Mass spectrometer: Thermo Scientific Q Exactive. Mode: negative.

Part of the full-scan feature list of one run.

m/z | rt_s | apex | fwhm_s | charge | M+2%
121.073 | 211 | 3.6e4 | 11 | - | -
282.084 | 211 | 3.0e4 | 22 | - | -
159.939 | 211 | 9.8e4 | 66 | - | -
130.135 | 212 | 3.3e5 | 5 | 1 | -
120.987 | 212 | 3.2e4 | 8 | - | -
245.043 | 213 | 3.0e5 | 37 | - | -
130.040 | 214 | 3.4e5 | 8 | - | -
124.052 | 214 | 1.6e5 | 10 | - | -
185.154 | 215 | 6.5e4 | 94 | - | -
164.058 | 215 | 1.0e5 | 19 | - | -
91.030 | 216 | 3.1e4 | 62 | - | -
130.135 | 217 | 3.5e5 | 10 | - | -
146.046 | 218 | 4.5e4 | 19 | - | -
161.936 | 218 | 3.9e4 | 64 | - | -
140.963 | 220 | 1.5e5 | 5 | - | -
123.963 | 220 | 1.4e5 | 5 | - | -
105.046 | 220 | 3.9e4 | 129 | - | -
165.034 | 221 | 3.2e5 | 29 | - | -
211.134 | 221 | 5.3e4 | 115 | - | -
141.071 | 221 | 1.7e5 | 7 | - | -
143.991 | 221 | 3.1e4 | 33 | - | -
83.001 | 222 | 5.2e4 | 4 | - | -
130.040 | 223 | 2.2e5 | 5 | - | -
129.092 | 223 | 1.2e5 | 86 | - | -
79.957 | 223 | 3.6e5 | 19 | - | -
181.009 | 223 | 4.1e4 | 23 | - | -
176.984 | 224 | 3.3e4 | 36 | - | -
241.217 | 225 | 5.2e4 | 89 | - | -
102.056 | 226 | 5.1e4 | 91 | - | -
142.998 | 226 | 4.6e4 | 20 | - | -
123.963 | 227 | 2.7e5 | 6 | - | -
310.996 | 228 | 4.8e4 | 35 | - | -
130.135 | 229 | 1.8e5 | 13 | - | -
140.964 | 230 | 1.8e5 | 11 | - | -
141.071 | 231 | 1.8e5 | 5 | - | -
499.051 | 231 | 5.9e4 | 9 | - | -
419.957 | 231 | 5.1e4 | 10 | - | -
80.965 | 231 | 4.2e4 | 10 | - | -
525.664 | 231 | 3.4e4 | 7 | - | -
150.023 | 232 | 1.6e5 | 12 | - | -
81.953 | 232 | 1.0e5 | 12 | - | -
543.015 | 232 | 5.6e4 | 13 | - | -
341.979 | 232 | 4.5e4 | 10 | - | -
180.144 | 232 | 3.1e4 | 31 | - | -
106.981 | 232 | 1.5e5 | 13 | - | -
564.997 | 232 | 4.3e4 | 16 | - | -
125.004 | 233 | 1.7e5 | 16 | - | -
119.050 | 233 | 6.7e4 | 31 | - | -
187.003 | 233 | 3.4e4 | 13 | - | -
521.033 | 233 | 7.4e4 | 8 | - | -
401.946 | 233 | 3.7e4 | 8 | - | -
140.963 | 234 | 1.9e5 | 7 | - | -
418.000 | 234 | 1.0e5 | 19 | - | -
286.978 | 234 | 3.6e4 | 17 | - | -
241.156 | 234 | 3.4e4 | 50 | - | -
119.934 | 234 | 3.4e4 | 8 | - | -
83.050 | 234 | 3.4e4 | 7 | - | -
124.991 | 235 | 1.6e5 | 15 | - | -
137.987 | 235 | 5.4e4 | 13 | - | -
142.925 | 235 | 3.7e4 | 61 | - | -
111.947 | 235 | 3.5e4 | 17 | - | -
128.045 | 235 | 3.0e4 | 62 | - | -
168.013 | 235 | 4.2e4 | 31 | - | -
163.040 | 236 | 7.0e4 | 47 | - | -
208.025 | 236 | 4.9e4 | 42 | - | -
120.018 | 236 | 3.2e4 | 7 | - | -
176.093 | 236 | 3.0e5 | 26 | - | -
115.077 | 236 | 2.4e5 | 103 | - | -
164.035 | 237 | 2.5e5 | 44 | - | -
120.980 | 237 | 4.8e4 | 22 | - | -
183.005 | 238 | 2.5e5 | 44 | - | -
164.000 | 238 | 4.4e4 | 80 | - | -
186.103 | 238 | 2.3e5 | 178 | - | -
130.040 | 238 | 6.5e4 | 4 | - | -
83.001 | 238 | 4.5e4 | 7 | - | -
167.010 | 239 | 3.2e5 | 34 | - | -
262.069 | 239 | 6.6e4 | 36 | - | -
353.007 | 239 | 3.7e4 | 27 | - | -
123.963 | 240 | 2.7e5 | 3 | - | -
103.004 | 240 | 1.7e5 | 64 | - | -
122.025 | 240 | 7.8e4 | 55 | - | -
181.135 | 240 | 7.2e4 | 96 | - | -
327.063 | 240 | 4.1e4 | 30 | - | -
211.000 | 241 | 1.2e5 | 35 | - | -
180.030 | 241 | 9.1e4 | 41 | - | -
123.963 | 243 | 3.3e5 | 15 | - | -
116.031 | 244 | 5.5e4 | 9 | - | -
123.963 | 245 | 2.2e5 | 8 | - | -
187.107 | 245 | 3.2e4 | 74 | - | -
130.040 | 247 | 5.1e4 | 12 | - | -
120.987 | 247 | 3.6e4 | 24 | - | -
105.960 | 249 | 5.2e4 | 126 | - | -
120.035 | 249 | 4.1e4 | 102 | - | -
141.070 | 250 | 2.4e5 | 4 | - | -
124.052 | 251 | 1.8e5 | 3 | - | -
116.112 | 252 | 9.4e4 | 10 | - | -
148.906 | 253 | 9.2e4 | 24 | - | -
83.050 | 253 | 3.1e4 | 8 | - | -
141.071 | 254 | 2.3e5 | 5 | - | -
163.015 | 254 | 3.1e4 | 36 | - | -
160.935 | 255 | 3.5e5 | 64 | - | -
114.936 | 257 | 1.8e5 | 27 | - | -
141.070 | 258 | 2.6e5 | 5 | - | -
226.012 | 258 | 4.9e4 | 22 | - | -
138.020 | 258 | 2.5e5 | 179 | - | -
222.015 | 258 | 1.9e5 | 38 | - | -
253.031 | 258 | 9.6e4 | 29 | - | -
166.014 | 259 | 1.8e5 | 44 | - | -
123.963 | 259 | 2.1e5 | 11 | - | -
311.975 | 259 | 3.3e4 | 16 | - | -
222.096 | 261 | 3.6e4 | 8 | - | -
148.906 | 261 | 1.6e5 | 18 | - | -
120.979 | 261 | 5.6e4 | 9 | - | -
165.038 | 262 | 1.4e5 | 64 | - | -
210.016 | 262 | 5.6e4 | 20 | - | -
103.025 | 262 | 4.7e4 | 53 | - | -
140.964 | 262 | 2.9e5 | 14 | - | -
161.885 | 262 | 4.5e4 | 5 | - | -
120.987 | 262 | 4.2e4 | 22 | - | -
141.071 | 263 | 2.8e5 | 14 | - | -
137.061 | 263 | 6.0e4 | 11 | - | -
235.118 | 263 | 3.9e4 | 17 | - | -
212.031 | 263 | 3.6e4 | 10 | - | -
127.040 | 264 | 1.5e5 | 84 | - | -
317.160 | 264 | 1.0e5 | 13 | - | -
191.020 | 264 | 1.0e5 | 23 | - | -
281.108 | 264 | 9.9e4 | 15 | - | -
120.980 | 264 | 6.9e4 | 12 | - | -
83.050 | 264 | 4.1e4 | 14 | - | -
345.155 | 264 | 3.9e4 | 9 | - | -
393.213 | 264 | 3.8e4 | 10 | - | -
236.096 | 264 | 3.8e4 | 12 | - | -
351.166 | 264 | 3.5e4 | 25 | - | -
314.946 | 264 | 3.3e4 | 14 | - | -
118.078 | 264 | 3.3e4 | 16 | - | -
119.947 | 264 | 3.3e4 | 40 | - | -
331.140 | 264 | 3.3e4 | 11 | - | -
77.015 | 264 | 3.1e4 | 13 | - | -
121.972 | 264 | 1.4e5 | 19 | - | -
245.103 | 264 | 1.0e5 | 31 | - | -
137.991 | 264 | 7.4e4 | 38 | - | -
335.171 | 264 | 7.2e4 | 18 | - | -
141.056 | 264 | 6.6e4 | 149 | - | -
195.077 | 264 | 5.3e4 | 20 | - | -
85.004 | 264 | 4.3e4 | 35 | - | -
80.965 | 264 | 3.7e4 | 14 | - | -
186.077 | 264 | 3.6e4 | 42 | - | -
138.988 | 265 | 3.0e5 | 42 | - | -
135.971 | 265 | 1.9e5 | 36 | - | -
99.045 | 265 | 1.4e5 | 15 | - | -
231.087 | 265 | 1.4e5 | 24 | - | -
161.082 | 265 | 1.1e5 | 40 | - | -
83.001 | 265 | 7.1e4 | 18 | - | -
275.150 | 265 | 7.1e4 | 14 | - | -
275.114 | 265 | 5.9e4 | 30 | - | -
167.071 | 265 | 5.6e4 | 36 | - | -
426.198 | 265 | 4.7e4 | 18 | - | -
352.213 | 265 | 4.2e4 | 14 | - | -
120.018 | 265 | 4.2e4 | 15 | - | -
168.030 | 265 | 4.2e4 | 18 | - | -
185.093 | 265 | 3.8e4 | 11 | - | -
245.139 | 265 | 3.7e4 | 11 | - | -
201.049 | 265 | 3.7e4 | 9 | - | -
405.213 | 265 | 3.6e4 | 16 | - | -
140.987 | 265 | 3.4e4 | 15 | - | -
283.155 | 265 | 3.4e4 | 13 | - | -
154.051 | 265 | 3.3e4 | 39 | - | -
113.061 | 265 | 2.9e5 | 10 | - | -
185.082 | 265 | 2.4e5 | 182 | - | -
198.075 | 265 | 2.3e5 | 30 | - | -
265.075 | 265 | 1.5e5 | 12 | - | -
102.020 | 265 | 1.5e5 | 12 | - | -
123.057 | 265 | 1.2e5 | 135 | - | -
169.087 | 265 | 1.1e5 | 194 | - | -
203.092 | 265 | 1.1e5 | 31 | - | -
217.108 | 265 | 1.1e5 | 13 | - | -
241.108 | 265 | 1.0e5 | 9 | - | -
215.051 | 265 | 1.0e5 | 11 | - | -
243.124 | 265 | 9.5e4 | 51 | - | -
219.087 | 265 | 8.2e4 | 15 | - | -
299.150 | 265 | 7.2e4 | 11 | - | -
147.066 | 265 | 6.8e4 | 22 | - | -
301.166 | 265 | 6.5e4 | 24 | - | -
361.187 | 265 | 5.7e4 | 9 | - | -
180.033 | 265 | 5.3e4 | 17 | - | -
133.992 | 265 | 5.3e4 | 12 | - | -
148.040 | 265 | 5.3e4 | 44 | - | -
315.145 | 265 | 5.2e4 | 13 | - | -
110.025 | 265 | 5.1e4 | 43 | - | -
261.134 | 265 | 5.0e4 | 15 | - | -
379.197 | 265 | 4.9e4 | 12 | - | -
87.020 | 265 | 4.3e4 | 12 | - | -
153.031 | 265 | 4.1e4 | 50 | - | -
151.076 | 265 | 4.1e4 | 11 | - | -
307.140 | 265 | 4.1e4 | 17 | - | -
257.103 | 265 | 3.9e4 | 20 | - | -
345.192 | 265 | 3.7e4 | 9 | - | -
321.192 | 265 | 3.7e4 | 10 | - | -
219.124 | 265 | 3.7e4 | 19 | - | -
213.113 | 265 | 3.6e4 | 17 | - | -
191.108 | 265 | 3.6e4 | 25 | - | -
303.181 | 265 | 3.6e4 | 9 | - | -
437.239 | 265 | 3.5e4 | 12 | - | -
442.193 | 265 | 3.2e4 | 4 | - | -
114.056 | 266 | 3.1e5 | 17 | - | -
190.036 | 266 | 2.1e5 | 9 | - | -
97.066 | 266 | 2.1e5 | 15 | - | -
114.936 | 266 | 1.8e5 | 10 | - | -
165.030 | 266 | 8.8e4 | 12 | - | -
184.098 | 266 | 8.6e4 | 14 | - | -
198.954 | 266 | 7.7e4 | 15 | - | -
161.885 | 266 | 5.6e4 | 5 | - | -
108.046 | 266 | 5.5e4 | 47 | - | -
271.119 | 266 | 5.1e4 | 12 | - | -
257.139 | 266 | 4.8e4 | 37 | - | -
212.059 | 266 | 4.6e4 | 10 | - | -
84.022 | 266 | 4.1e4 | 16 | - | -
196.025 | 266 | 4.0e4 | 20 | - | -
230.103 | 266 | 3.9e4 | 11 | - | -
173.009 | 266 | 3.5e4 | 16 | - | -
225.113 | 266 | 3.5e4 | 20 | - | -
165.067 | 266 | 3.4e4 | 21 | - | -
137.072 | 266 | 3.4e4 | 49 | - | -
389.218 | 266 | 3.4e4 | 14 | - | -
109.030 | 266 | 3.4e4 | 24 | - | -
449.239 | 266 | 3.0e4 | 6 | - | -
155.071 | 266 | 3.0e5 | 15 | 1 | -
259.118 | 266 | 2.6e5 | 44 | 1 | -
124.984 | 266 | 1.8e5 | 17 | - | -
277.129 | 266 | 1.7e5 | 76 | - | -
135.045 | 266 | 1.4e5 | 177 | - | -
305.161 | 266 | 1.1e5 | 8 | - | -
273.134 | 266 | 1.1e5 | 27 | - | -
233.103 | 266 | 1.1e5 | 35 | - | -
106.981 | 266 | 1.0e5 | 10 | - | -
459.327 | 266 | 1.0e5 | 12 | 1 | -
333.155 | 266 | 9.3e4 | 13 | - | -
363.202 | 266 | 9.1e4 | 8 | - | -
289.129 | 266 | 8.2e4 | 20 | - | -
331.176 | 266 | 6.9e4 | 18 | - | -
347.171 | 266 | 6.6e4 | 10 | - | -
150.921 | 266 | 6.2e4 | 8 | - | -
303.145 | 266 | 6.2e4 | 17 | - | -
375.202 | 266 | 6.0e4 | 9 | - | -
421.244 | 266 | 5.2e4 | 8 | - | -
229.108 | 266 | 5.1e4 | 26 | - | -
321.155 | 266 | 5.0e4 | 12 | - | -
391.197 | 266 | 4.8e4 | 9 | - | -
433.244 | 266 | 4.7e4 | 8 | - | -
373.187 | 266 | 4.5e4 | 13 | - | -
329.160 | 266 | 4.3e4 | 12 | - | -
98.949 | 266 | 4.2e4 | 74 | - | -
419.228 | 266 | 4.2e4 | 9 | - | -
319.176 | 266 | 4.1e4 | 9 | - | -
152.035 | 266 | 3.9e4 | 133 | - | -
224.165 | 266 | 3.9e4 | 12 | - | -
357.192 | 266 | 3.9e4 | 9 | - | -
156.067 | 266 | 3.8e4 | 90 | - | -
125.014 | 266 | 3.8e4 | 18 | - | -
319.140 | 266 | 3.6e4 | 12 | - | -
377.218 | 266 | 3.5e4 | 5 | - | -
110.976 | 266 | 3.3e4 | 7 | - | -
234.150 | 266 | 3.3e4 | 6 | - | -
346.260 | 266 | 3.0e4 | 5 | - | -
315.181 | 266 | 3.0e4 | 45 | - | -
177.077 | 267 | 1.9e5 | 23 | - | -
187.003 | 267 | 8.3e4 | 11 | - | -
163.024 | 267 | 6.1e4 | 11 | - | -
146.025 | 267 | 5.9e4 | 88 | - | -
95.050 | 267 | 5.7e4 | 13 | - | -
287.150 | 267 | 4.4e4 | 12 | - | -
200.093 | 267 | 4.1e4 | 9 | - | -
151.051 | 267 | 4.0e4 | 27 | - | -
155.083 | 267 | 3.9e4 | 30 | - | -
387.202 | 267 | 3.6e4 | 9 | - | -
368.156 | 267 | 3.5e4 | 18 | - | -
139.051 | 267 | 3.5e4 | 25 | - | -
229.144 | 267 | 3.2e4 | 12 | - | -
124.040 | 267 | 3.1e4 | 25 | - | -
95.025 | 268 | 8.8e4 | 148 | - | -
146.054 | 268 | 3.7e4 | 38 | - | -
127.015 | 268 | 3.5e4 | 26 | - | -
170.082 | 268 | 3.5e4 | 24 | - | -
136.017 | 268 | 8.3e4 | 155 | - | -
161.885 | 268 | 4.4e4 | 6 | - | -
281.098 | 268 | 4.4e4 | 9 | - | -
403.234 | 268 | 4.0e4 | 11 | - | -
120.021 | 268 | 3.5e4 | 12 | - | -
159.887 | 269 | 1.4e5 | 13 | - | -
83.050 | 269 | 4.1e4 | 8 | - | -
222.096 | 269 | 3.1e4 | 5 | - | -
124.051 | 269 | 3.2e5 | 7 | - | -
116.112 | 269 | 1.9e5 | 14 | - | -
146.908 | 270 | 3.4e5 | 62 | - | -
139.015 | 270 | 5.4e4 | 30 | - | -
204.970 | 270 | 3.3e4 | 39 | - | -
164.042 | 271 | 6.3e4 | 59 | - | -
176.984 | 271 | 4.1e4 | 40 | - | -
96.009 | 271 | 3.0e4 | 30 | - | -
116.032 | 271 | 9.9e4 | 7 | - | -
83.050 | 272 | 4.0e4 | 17 | - | -
114.936 | 272 | 1.5e5 | 2 | - | -
182.920 | 274 | 7.3e4 | 7 | - | -
514.673 | 274 | 4.5e4 | 14 | - | -
311.975 | 274 | 4.2e4 | 22 | - | -
148.906 | 274 | 1.2e5 | 6 | - | -
310.996 | 274 | 3.5e4 | 18 | - | -
140.963 | 275 | 2.9e5 | 11 | - | -
246.003 | 275 | 3.6e4 | 49 | - | -
114.936 | 275 | 1.6e5 | 10 | - | -
526.166 | 277 | 3.1e4 | 15 | - | -
353.007 | 277 | 3.4e4 | 16 | - | -
182.921 | 278 | 1.6e5 | 18 | - | -
288.013 | 278 | 7.8e4 | 42 | - | -
74.024 | 278 | 5.7e4 | 24 | - | -
142.998 | 278 | 3.3e4 | 11 | - | -
141.070 | 279 | 3.1e5 | 15 | - | -
525.665 | 280 | 7.0e4 | 11 | - | -
418.000 | 280 | 3.1e4 | 13 | - | -
182.921 | 281 | 1.3e5 | 4 | - | -
148.906 | 281 | 1.1e5 | 14 | - | -
159.939 | 281 | 7.8e4 | 61 | - | -
140.964 | 283 | 3.0e5 | 6 | - | -
123.963 | 283 | 1.4e5 | 5 | - | -
116.032 | 283 | 9.1e4 | 5 | - | -
222.135 | 284 | 1.2e5 | 8 | - | -
128.072 | 284 | 3.2e4 | 43 | - | -
160.935 | 286 | 2.2e5 | 51 | - | -
114.936 | 286 | 1.6e5 | 22 | - | -
184.919 | 286 | 6.7e4 | 68 | - | -
524.657 | 286 | 3.1e4 | 19 | - | -
513.665 | 286 | 4.5e4 | 14 | 2 | -
310.091 | 287 | 1.1e5 | 13 | - | -
501.665 | 287 | 3.8e4 | 13 | - | -
182.921 | 287 | 1.4e5 | 5 | - | -
146.046 | 287 | 8.0e4 | 29 | - | -
83.050 | 289 | 3.5e4 | 9 | - | -
182.921 | 291 | 1.6e5 | 3 | - | -
116.032 | 292 | 3.9e4 | 5 | - | -
126.905 | 293 | 3.5e5 | 2 | - | -
105.955 | 293 | 5.9e4 | 25 | - | -
140.962 | 293 | 1.8e5 | 2 | - | -
204.970 | 294 | 4.1e4 | 11 | - | -
182.921 | 296 | 1.5e5 | 5 | - | -
141.070 | 296 | 2.9e5 | 17 | - | -
83.050 | 299 | 3.7e4 | 3 | - | -
91.031 | 299 | 3.6e4 | 14 | - | -
274.068 | 299 | 3.5e4 | 29 | - | -
243.010 | 299 | 5.7e4 | 178 | - | -
261.067 | 300 | 4.4e4 | 27 | - | -
225.027 | 301 | 3.4e4 | 33 | - | -
182.921 | 302 | 1.5e5 | 7 | - | -
248.198 | 303 | 3.9e4 | 4 | - | -
148.906 | 304 | 1.2e5 | 14 | - | -
246.056 | 304 | 4.6e4 | 29 | - | -
299.069 | 304 | 3.3e4 | 20 | - | -
134.036 | 304 | 3.1e4 | 36 | - | -
293.176 | 304 | 1.3e5 | 158 | - | -
213.015 | 304 | 6.2e4 | 42 | - | -
179.919 | 304 | 4.7e4 | 53 | - | -
159.869 | 306 | 7.1e4 | 62 | - | -
171.958 | 307 | 2.2e5 | 81 | - | -
182.921 | 307 | 1.6e5 | 4 | - | -
157.871 | 307 | 8.4e4 | 62 | - | -
213.150 | 307 | 7.6e4 | 146 | - | -
217.108 | 307 | 6.8e4 | 14 | - | -
140.964 | 307 | 3.6e5 | 13 | - | -
184.995 | 307 | 7.8e4 | 6 | - | -
156.027 | 307 | 6.0e4 | 30 | - | -
247.946 | 307 | 5.5e4 | 24 | - | -
148.052 | 307 | 3.2e4 | 32 | - | -
241.145 | 307 | 3.1e4 | 14 | - | -
100.031 | 308 | 9.3e4 | 26 | - | -
105.019 | 308 | 5.7e4 | 18 | - | -
331.097 | 308 | 3.7e4 | 26 | - | -
92.063 | 308 | 3.6e4 | 18 | - | -
76.039 | 308 | 3.1e4 | 18 | - | -
136.052 | 309 | 3.4e5 | 28 | - | -
154.062 | 309 | 2.2e5 | 27 | - | -
179.056 | 309 | 5.8e4 | 27 | - | -
285.001 | 309 | 5.6e4 | 11 | - | -
108.029 | 309 | 4.2e4 | 17 | - | -
351.166 | 309 | 3.9e4 | 11 | - | -
243.179 | 309 | 3.3e4 | 6 | - | -
73.020 | 309 | 3.2e4 | 27 | - | -
201.071 | 309 | 3.1e4 | 14 | - | -
187.072 | 309 | 3.1e4 | 12 | - | -
349.082 | 309 | 3.1e4 | 26 | - | -
315.181 | 309 | 3.0e4 | 33 | - | -
195.077 | 310 | 7.4e4 | 6 | - | -
117.038 | 310 | 6.0e4 | 25 | - | -
104.035 | 310 | 3.2e4 | 24 | - | -
371.160 | 310 | 2.7e5 | 23 | - | -
220.049 | 310 | 1.8e5 | 9 | - | -
565.229 | 310 | 1.2e5 | 9 | - | -
116.935 | 310 | 1.2e5 | 32 | - | -
130.051 | 310 | 7.2e4 | 24 | - | -
377.130 | 310 | 5.8e4 | 18 | - | -
416.142 | 310 | 3.9e4 | 23 | - | -
212.068 | 310 | 3.5e4 | 27 | - | -
